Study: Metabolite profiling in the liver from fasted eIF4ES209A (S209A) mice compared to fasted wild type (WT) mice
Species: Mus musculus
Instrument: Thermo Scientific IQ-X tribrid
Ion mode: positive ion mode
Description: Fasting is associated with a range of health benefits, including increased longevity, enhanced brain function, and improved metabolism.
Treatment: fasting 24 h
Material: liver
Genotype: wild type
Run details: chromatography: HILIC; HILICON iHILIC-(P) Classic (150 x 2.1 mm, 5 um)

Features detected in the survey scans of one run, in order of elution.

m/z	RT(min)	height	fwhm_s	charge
203.103	2.85	3.1e4	11	-
212.111	2.85	2.9e4	21	-
613.283	2.87	4.0e5	16	1
250.074	2.87	9.5e4	13	-
443.171	2.87	6.3e4	13	-
498.289	2.87	5.6e4	16	-
214.144	2.87	5.1e4	11	-
223.108	2.87	4.6e4	14	-
312.015	2.87	4.1e4	8	-
298.129	2.87	3.6e4	11	-
414.359	2.87	3.6e4	14	-
246.152	2.87	3.0e4	16	-
275.160	2.87	3.0e4	13	-
462.268	2.87	2.9e4	17	-
297.145	2.87	2.7e4	22	-
149.082	2.90	3.7e5	9	1
176.092	2.90	1.7e5	21	1
158.081	2.90	1.3e5	24	-
231.080	2.90	3.1e4	17	-
286.311	2.90	3.1e4	17	-
188.165	2.90	2.6e4	8	-
151.061	2.92	9.1e4	9	-
74.060	2.92	6.0e4	25	-
178.053	2.92	3.7e4	23	-
245.059	2.92	3.4e4	14	-
162.058	2.92	3.2e4	14	-
174.185	2.92	3.1e4	11	-
272.161	2.92	3.0e4	17	-
365.193	2.92	2.6e4	28	-
182.048	2.95	9.0e4	14	-
258.170	2.95	4.5e4	18	-
425.193	2.95	3.2e4	13	-
120.056	2.95	2.6e4	11	-
306.112	2.98	1.7e5	12	1
133.061	2.98	1.3e5	12	-
156.102	2.98	1.0e5	11	-
250.155	2.98	6.4e4	25	-
412.343	2.98	6.0e4	17	-
243.113	2.98	4.6e4	12	-
360.363	2.98	3.5e4	12	-
